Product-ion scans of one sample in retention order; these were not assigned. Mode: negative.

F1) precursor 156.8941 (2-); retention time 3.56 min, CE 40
89.0233[100] 156.8941[55] 219.2348[10] 114.0308[7] 97.0038[6]
128.9003[5] 127.0035[5] 88.9872[4] 93.0151[4] 129.0043[4]
300.9966[4] 96.9594[4] 85.0286[3] 62.3635[2]

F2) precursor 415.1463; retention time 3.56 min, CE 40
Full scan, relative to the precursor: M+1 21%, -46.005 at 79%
300.9810[100] 132.8514[20] 385.7203[19] 353.8471[18] 201.9633[16]

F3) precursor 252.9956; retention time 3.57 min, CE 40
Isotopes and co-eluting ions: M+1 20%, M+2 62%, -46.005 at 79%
216.1087[100] 206.9935[39] 163.0026[28] 65.0199[11] 94.8570[10]

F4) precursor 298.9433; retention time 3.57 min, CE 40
215.0093[100] 298.9474[34] 252.8982[18] 175.9135[8] 114.1358[8]

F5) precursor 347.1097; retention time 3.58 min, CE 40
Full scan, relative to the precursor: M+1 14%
347.1105[100] 301.0029[49] 172.0618[24] 53.9955[13] 277.0437[12]
82.8711[12]

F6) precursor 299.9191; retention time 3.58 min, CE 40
216.0875[100] 187.9418[71] 231.9339[65] 73.0420[49]

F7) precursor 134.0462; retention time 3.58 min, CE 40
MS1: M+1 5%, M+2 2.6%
62.3667[100] 134.0465[88] 127.2256[78] 64.9114[77] 66.2843[72]

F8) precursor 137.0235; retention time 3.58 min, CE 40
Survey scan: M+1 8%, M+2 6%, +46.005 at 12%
117.0363[100] 79.8706[86] 127.2569[86] 101.6677[84] 118.3560[82]

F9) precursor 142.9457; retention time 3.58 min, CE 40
62.3719[100] 106.1950[74] 54.4812[72] 58.2547[70] 95.5401[65]
58.3294[63] 71.3011[61] 61.0833[60]

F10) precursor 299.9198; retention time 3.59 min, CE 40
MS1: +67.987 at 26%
62.4793[100] 231.9340[97] 100.5792[62] 90.8911[57] 187.9425[56]
232.5288[53]

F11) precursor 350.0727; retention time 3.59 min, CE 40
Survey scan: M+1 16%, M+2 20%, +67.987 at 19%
216.8228[100] 216.8490[71] 150.0435[69] 282.0890[60] 300.9849[53]
144.0459[34] 76.0027[23] 188.1451[18]

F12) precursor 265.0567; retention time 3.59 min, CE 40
152.8953[100] 112.9853[67] 216.8239[65] 89.0236[52] 89.0996[51]
258.2490[46] 201.1251[46] 174.0782[45] 59.0130[44] 152.9519[43]
74.9183[42]

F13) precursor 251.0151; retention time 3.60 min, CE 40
183.0267[100] 137.0223[32] 121.0273[24] 222.9205[21] 139.0374[21]
64.0464[18] 53.9162[16]

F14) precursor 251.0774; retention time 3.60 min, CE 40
213.9027[100] 183.0267[29] 137.0226[10] 121.0274[9] 125.0214[8]
59.0130[7] 194.9282[7] 176.9157[6]

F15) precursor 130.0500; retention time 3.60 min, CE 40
62.3818[100] 85.6443[74]

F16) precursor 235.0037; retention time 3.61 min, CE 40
235.0075[100] 159.0419[95] 104.9257[89] 125.0007[82] 74.9392[78]

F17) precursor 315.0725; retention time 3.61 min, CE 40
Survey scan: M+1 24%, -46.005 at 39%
108.0211[100] 315.0751[89] 215.8226[88] 300.9927[75] 152.0115[63]
215.9610[43] 96.8735[41]

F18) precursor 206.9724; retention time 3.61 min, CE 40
162.9818[100] 118.9918[60] 206.9717[44] 161.0446[17] 75.0019[15]
92.9954[4] 73.0290[4] 192.0446[2] 85.0287[2] 177.0195[2]
101.0241[2] 131.0354[2] 181.9238[2] 89.0237[2]

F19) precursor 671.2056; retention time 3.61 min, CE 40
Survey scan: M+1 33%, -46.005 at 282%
300.9973[100] 371.0623[59] 126.1266[50] 79.9266[47] 234.7921[46]

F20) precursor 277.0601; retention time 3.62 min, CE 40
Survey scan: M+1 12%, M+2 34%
221.5994[100] 187.0259[69] 216.5301[54] 249.0287[52] 70.3641[35]
225.7097[33] 127.0770[33] 216.5781[32]

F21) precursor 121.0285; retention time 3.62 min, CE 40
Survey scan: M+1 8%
121.0286[100] 62.4256[16] 64.9504[7] 82.9472[6] 52.7333[6]

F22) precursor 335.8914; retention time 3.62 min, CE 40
221.6049[100] 261.8940[76] 215.4793[71] 300.9885[46] 193.6150[42]
215.4326[40] 94.8448[37] 74.4178[36] 97.9232[36] 110.6195[35]
80.3032[35] 91.5224[34]

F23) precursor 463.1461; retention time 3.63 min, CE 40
300.9807[100] 283.9996[53] 176.1243[53] 200.2145[52] 68.0417[49]
159.0843[48]

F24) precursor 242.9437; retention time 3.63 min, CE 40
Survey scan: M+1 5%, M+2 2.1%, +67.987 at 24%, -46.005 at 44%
174.9555[100] 146.9603[68] 118.9653[18] 196.1407[4] 78.9888[3]

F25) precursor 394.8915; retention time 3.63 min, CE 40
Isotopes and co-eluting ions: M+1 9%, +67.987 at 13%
216.0924[100] 300.9915[32] 190.9302[30] 102.9482[22] 146.9385[21]
293.7033[11] 303.6889[10]

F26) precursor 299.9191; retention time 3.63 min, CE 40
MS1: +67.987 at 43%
218.8110[100] 218.8382[62] 217.7401[29] 62.3655[28] 149.2662[27]
187.9428[26] 219.3788[25] 133.7286[25] 95.4110[25] 91.3382[25]

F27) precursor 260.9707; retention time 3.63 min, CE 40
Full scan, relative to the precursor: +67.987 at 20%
214.2606[100] 214.2339[96] 214.9280[24] 158.9505[16] 99.9603[15]
120.1266[14] 61.0912[13] 76.9548[12]

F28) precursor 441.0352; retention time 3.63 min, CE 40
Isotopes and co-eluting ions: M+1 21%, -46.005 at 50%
214.2356[100] 300.9889[49] 262.8386[42] 385.2797[41] 128.8318[35]
57.9912[35]

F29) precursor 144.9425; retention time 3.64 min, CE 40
62.3729[100] 116.6434[78] 124.2878[71] 103.8601[63] 114.7183[61]
129.4459[61] 57.4992[59]

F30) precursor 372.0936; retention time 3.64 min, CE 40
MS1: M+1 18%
214.9723[100] 215.0228[58] 168.2028[51] 214.9227[48] 98.9416[43]

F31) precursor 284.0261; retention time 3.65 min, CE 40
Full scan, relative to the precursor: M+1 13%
215.1761[100] 256.0353[55] 215.2021[38] 114.9518[23] 142.9462[16]
98.9563[15] 181.1743[13] 151.8243[13] 152.8448[12]

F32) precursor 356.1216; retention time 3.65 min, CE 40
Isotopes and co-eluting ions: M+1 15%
215.0517[100] 215.0251[65] 89.0237[48] 300.9845[45] 198.0907[14]

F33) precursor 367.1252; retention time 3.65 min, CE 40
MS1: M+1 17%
300.9879[100] 367.1268[82] 203.2036[61] 161.1721[39]

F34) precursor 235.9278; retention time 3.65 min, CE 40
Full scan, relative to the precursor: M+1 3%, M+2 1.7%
216.1951[100] 216.1699[31] 132.9906[26] 152.9971[24] 103.9203[18]
95.9454[11]

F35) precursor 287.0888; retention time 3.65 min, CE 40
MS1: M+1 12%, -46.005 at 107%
241.0857[100] 287.0905[87] 157.0769[55] 167.0475[50] 150.8604[47]

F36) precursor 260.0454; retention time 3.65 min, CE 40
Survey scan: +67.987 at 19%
260.0447[100] 218.0805[94] 130.0867[78] 230.0372[23] 232.0519[22]
82.9481[15]

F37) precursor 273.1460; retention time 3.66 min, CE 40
215.2690[100] 62.4015[12] 70.1817[8]

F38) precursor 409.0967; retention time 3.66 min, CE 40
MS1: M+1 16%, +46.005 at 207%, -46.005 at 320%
217.5875[100] 217.5624[36] 301.0017[24] 62.3759[22] 67.3311[21]
292.2781[19] 55.4021[16] 53.4856[15] 50.4708[14]

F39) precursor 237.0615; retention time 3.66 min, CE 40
218.0785[100] 218.0526[78] 120.9969[58] 103.9199[37] 152.9978[33]
167.0541[27]

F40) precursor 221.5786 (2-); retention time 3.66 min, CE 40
192.9287[100] 174.9196[48] 206.0248[20] 300.9911[18] 301.3839[18]
60.6182[16] 299.6885[16] 103.9192[16] 190.9993[16] 237.0273[16]
205.4764[15] 218.0713[14] 119.5824[14] 218.0278[14]

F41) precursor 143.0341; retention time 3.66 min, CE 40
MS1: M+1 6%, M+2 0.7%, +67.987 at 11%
62.3822[100] 101.0713[60] 80.1223[59] 52.3366[53] 127.3419[52]
54.1444[52] 77.6475[50]

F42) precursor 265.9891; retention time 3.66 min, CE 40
134.0461[100] 150.0412[63] 217.2014[37] 219.8486[30] 219.9868[29]
217.2272[22] 133.0159[18] 130.0879[9] 182.8682[7]

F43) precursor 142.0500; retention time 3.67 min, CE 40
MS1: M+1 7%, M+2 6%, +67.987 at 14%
52.0969[100] 79.5995[91] 57.8761[84] 97.1982[83] 82.0967[82]

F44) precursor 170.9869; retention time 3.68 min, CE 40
126.8801[100] 142.9456[47] 114.9506[39] 98.9557[37] 170.9889[26]
104.9947[23] 103.0392[20] 126.9525[16] 92.9948[13] 142.9921[12]
120.9905[10] 151.0016[7] 102.9565[6] 96.9406[6]

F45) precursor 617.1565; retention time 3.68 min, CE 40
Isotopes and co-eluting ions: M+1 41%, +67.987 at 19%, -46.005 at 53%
217.7895[100] 300.9836[30] 331.9413[16] 450.9973[14] 253.2548[13]

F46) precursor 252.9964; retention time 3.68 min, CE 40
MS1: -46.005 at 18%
216.7990[100] 206.9935[74] 163.0026[67] 216.7722[52] 73.9741[17]
119.0121[17]

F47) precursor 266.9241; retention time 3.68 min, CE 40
135.0304[100] 151.0258[23] 134.0475[15] 198.9377[14] 150.0429[12]
90.9291[12] 55.0236[11] 153.9666[10]

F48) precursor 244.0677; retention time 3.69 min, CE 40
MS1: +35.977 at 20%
217.0590[100] 216.0759[31] 244.0710[30] 175.9603[14]

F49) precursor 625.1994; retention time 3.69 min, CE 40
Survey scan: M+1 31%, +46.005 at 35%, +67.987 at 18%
215.9816[100] 216.0083[85] 301.0052[49] 159.1143[25] 423.3424[21]
279.3191[20] 285.9581[19]

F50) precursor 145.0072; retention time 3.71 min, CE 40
62.3845[100] 109.0865[79] 114.0681[70] 58.7019[67]

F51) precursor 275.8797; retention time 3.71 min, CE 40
186.0218[100] 248.0224[57] 217.2760[32] 102.9487[22] 230.0151[15]
232.0301[13] 204.0347[11] 103.9197[11] 217.2501[10] 181.8993[10]
130.0871[9] 84.9196[7] 260.2988[7] 229.8751[6]

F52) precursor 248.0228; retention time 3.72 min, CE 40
186.0231[100] 179.9393[52] 156.0265[51] 119.1118[47] 84.0741[45]

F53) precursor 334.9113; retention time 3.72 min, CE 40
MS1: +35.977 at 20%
198.9371[100] 267.0760[64] 135.0309[47] 142.9461[43] 125.0247[42]
119.9115[37]

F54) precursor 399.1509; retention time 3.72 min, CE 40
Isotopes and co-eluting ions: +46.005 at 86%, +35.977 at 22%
399.1564[100] 300.9936[60] 316.9227[41] 237.0989[39] 68.9498[33]

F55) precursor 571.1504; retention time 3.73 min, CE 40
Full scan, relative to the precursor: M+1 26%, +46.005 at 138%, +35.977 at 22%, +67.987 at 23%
220.5556[100] 154.8919[20] 72.8433[20] 78.3122[19] 353.9421[19]
299.5181[19] 101.5225[18]

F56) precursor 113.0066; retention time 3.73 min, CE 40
68.9952[100] 75.3362[81] 88.3577[78] 62.3589[78] 63.3854[78]
51.9031[69]

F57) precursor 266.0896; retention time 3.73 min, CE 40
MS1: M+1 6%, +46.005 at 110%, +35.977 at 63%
266.0898[100] 150.0415[95] 217.8810[62] 219.8454[56] 134.0481[36]
219.9859[34] 133.0160[21] 237.9972[18] 176.0593[11] 134.0377[10]
65.0620[9] 65.9777[9]

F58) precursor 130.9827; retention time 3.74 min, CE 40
62.3642[100] 98.9658[90] 105.3857[87] 63.3809[85] 55.3092[78]
52.0101[76] 57.8992[72]

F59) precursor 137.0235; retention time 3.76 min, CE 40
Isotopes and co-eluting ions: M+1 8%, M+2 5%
122.3732[100] 71.1964[99] 58.3344[90] 99.0803[85]

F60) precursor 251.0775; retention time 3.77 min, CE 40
183.0296[100] 194.9268[68] 59.0130[42] 94.9175[38] 227.8788[36]
149.1098[36] 67.0973[36] 71.0852[29]

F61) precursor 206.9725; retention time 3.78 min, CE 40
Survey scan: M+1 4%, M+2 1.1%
162.9821[100] 118.9919[64] 206.9722[46] 161.0449[16] 75.0020[14]
73.0288[4] 177.0206[3] 94.9936[3] 139.0021[2] 162.9597[2]
92.9951[2] 71.0132[2] 59.0130[2] 125.0244[2]

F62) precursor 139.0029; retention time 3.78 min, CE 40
92.3900[100] 53.7270[98] 62.3587[97] 113.9015[92] 55.8862[91]
97.6720[89]

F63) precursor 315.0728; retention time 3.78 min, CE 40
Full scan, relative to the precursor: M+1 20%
315.0762[100] 152.0119[65] 108.0210[65] 109.0296[46] 153.0185[41]

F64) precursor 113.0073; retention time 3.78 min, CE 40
62.3632[100] 63.6151[79] 83.2723[78]

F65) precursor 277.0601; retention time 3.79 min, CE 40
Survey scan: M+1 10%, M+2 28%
187.0261[100] 186.0235[62] 258.9350[43] 102.9476[42]

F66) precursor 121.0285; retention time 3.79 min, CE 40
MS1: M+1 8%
121.0284[100] 62.4268[13] 97.1372[7] 53.1132[7] 54.6074[6]

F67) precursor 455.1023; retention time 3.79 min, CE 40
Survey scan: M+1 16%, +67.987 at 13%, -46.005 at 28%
217.8761[100] 112.9855[43] 301.0069[29] 109.1382[18]

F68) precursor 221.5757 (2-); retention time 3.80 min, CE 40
192.9284[100] 174.9205[54] 71.0130[19] 206.0241[17] 176.9044[16]
218.0547[16] 85.0292[15] 92.9947[15] 279.9632[14] 190.8228[14]
136.6487[13] 66.0457[11]

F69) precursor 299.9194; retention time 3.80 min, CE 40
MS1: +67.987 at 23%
221.5944[100] 221.6197[77] 216.0880[59] 216.1409[41] 91.5094[40]
66.6852[38] 56.1854[37] 139.1191[32]

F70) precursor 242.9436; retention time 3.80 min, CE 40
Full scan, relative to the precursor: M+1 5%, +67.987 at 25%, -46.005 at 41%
174.9551[100] 146.9601[76] 215.8026[23] 118.9650[17] 215.8289[14]
112.0405[4] 230.0023[4] 59.0072[4] 151.1077[4] 59.0545[3]

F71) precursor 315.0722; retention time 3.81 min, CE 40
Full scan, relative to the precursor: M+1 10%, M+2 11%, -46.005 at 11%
152.0120[100] 108.0213[100] 215.7961[95] 300.9932[87] 215.8452[58]

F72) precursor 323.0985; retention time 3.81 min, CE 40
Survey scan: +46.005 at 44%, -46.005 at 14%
323.1018[100] 300.9845[80] 78.9585[71] 70.8962[45] 96.9701[45]
94.1001[43] 82.0123[41] 91.9053[40]

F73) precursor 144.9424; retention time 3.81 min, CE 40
62.4196[100] 140.3966[57] 140.3057[55] 56.6239[54] 57.2359[47]

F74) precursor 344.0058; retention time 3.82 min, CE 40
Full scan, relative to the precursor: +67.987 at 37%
186.0234[100] 300.9785[64] 101.0570[56] 56.9196[56]

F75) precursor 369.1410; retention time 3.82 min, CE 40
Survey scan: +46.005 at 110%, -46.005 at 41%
101.0236[100] 300.9975[90] 369.1447[77] 161.0475[71] 122.0600[57]
216.1376[56] 190.8015[54]

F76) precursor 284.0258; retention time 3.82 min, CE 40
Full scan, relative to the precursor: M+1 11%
256.0312[100] 142.9471[47] 98.9565[44] 114.9513[21] 99.0159[14]

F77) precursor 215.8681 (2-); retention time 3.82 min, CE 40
125.8721[100] 157.8637[89] 300.9830[67] 144.0305[29] 62.4077[26]
266.6621[20] 64.0680[18] 57.1978[18]

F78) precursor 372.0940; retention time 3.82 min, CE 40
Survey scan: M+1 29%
217.7948[100] 300.9977[29] 122.0246[17] 119.8692[14] 59.9227[13]

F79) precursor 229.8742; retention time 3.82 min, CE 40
181.8973[100] 186.0242[75] 102.9483[42] 99.9255[38] 229.8768[33]
185.9273[28] 183.9557[28] 184.8795[27] 168.8822[22] 182.0702[21]
119.0367[21]

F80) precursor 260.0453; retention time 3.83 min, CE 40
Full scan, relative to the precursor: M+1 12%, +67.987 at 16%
260.0461[100] 130.0876[49] 230.0365[27] 232.0518[16] 189.9230[11]

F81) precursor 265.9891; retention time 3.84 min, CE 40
150.0413[100] 219.8457[61] 219.9862[43] 237.9970[21] 133.0155[19]
92.9192[14] 134.0474[14] 122.8940[13] 176.0583[12] 74.8816[11]
252.8096[10] 130.0877[9]

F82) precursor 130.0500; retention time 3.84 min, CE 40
62.4028[100] 98.8099[69] 62.3997[67] 59.0541[62] 83.3510[61]
93.3637[60]

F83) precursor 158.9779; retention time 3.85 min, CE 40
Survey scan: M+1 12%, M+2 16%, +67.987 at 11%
130.9826[100] 102.9876[29] 86.9927[12] 114.9877[8] 158.9792[6]
70.9977[6] 68.9945[5] 129.0188[5] 92.9948[4] 99.0085[4]
73.0287[3] 111.0088[3] 101.0241[3] 71.0132[2]

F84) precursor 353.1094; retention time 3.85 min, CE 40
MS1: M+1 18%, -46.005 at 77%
301.0028[100] 55.9007[56] 148.9063[51] 67.8994[45]

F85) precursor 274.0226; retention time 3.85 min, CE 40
184.0277[100] 125.9847[77] 108.8822[73] 189.8565[72] 230.2379[68]
100.0514[64]

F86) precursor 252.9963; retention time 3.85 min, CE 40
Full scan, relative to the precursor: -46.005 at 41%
206.9896[100] 163.0021[70] 119.0113[45] 225.0044[33] 252.9954[26]
128.8689[19] 107.9921[18]

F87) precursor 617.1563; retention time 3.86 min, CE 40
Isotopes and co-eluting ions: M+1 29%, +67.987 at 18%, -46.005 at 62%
217.7783[100] 300.9959[35] 217.8039[30] 148.0140[20] 108.1165[20]
90.0516[18] 303.8695[16]

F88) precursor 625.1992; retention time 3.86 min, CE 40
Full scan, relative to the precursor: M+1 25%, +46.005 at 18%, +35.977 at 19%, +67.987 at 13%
217.3606[100] 217.3860[53] 300.9951[38] 62.3786[25] 71.9925[22]
222.0238[21] 95.3030[19] 82.5647[17]

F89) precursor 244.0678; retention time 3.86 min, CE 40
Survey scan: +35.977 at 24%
216.0751[100] 244.0709[70] 221.5937[65] 221.6157[31] 108.7395[31]
90.1625[30] 217.3778[30] 97.0970[23]

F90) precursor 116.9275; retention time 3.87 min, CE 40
116.9286[100] 64.0643[35] 72.0718[33] 78.0221[31] 60.0729[30]

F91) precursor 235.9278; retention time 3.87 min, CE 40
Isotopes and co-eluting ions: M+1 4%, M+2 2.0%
215.9937[100] 97.8594[12] 152.9964[12] 132.9912[11] 52.0025[10]
104.9206[10]

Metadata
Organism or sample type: Triticum aestivum
MS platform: Thermo Q Exactive HF-X Orbitrap
Preparation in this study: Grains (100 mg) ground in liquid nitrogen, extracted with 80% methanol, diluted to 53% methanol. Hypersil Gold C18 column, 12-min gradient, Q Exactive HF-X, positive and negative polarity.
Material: grain
Extract: 80% methanol
Method: negative polarity, C18
Strain: Zhengmai 7698
Sample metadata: sample source: wheat grains
Data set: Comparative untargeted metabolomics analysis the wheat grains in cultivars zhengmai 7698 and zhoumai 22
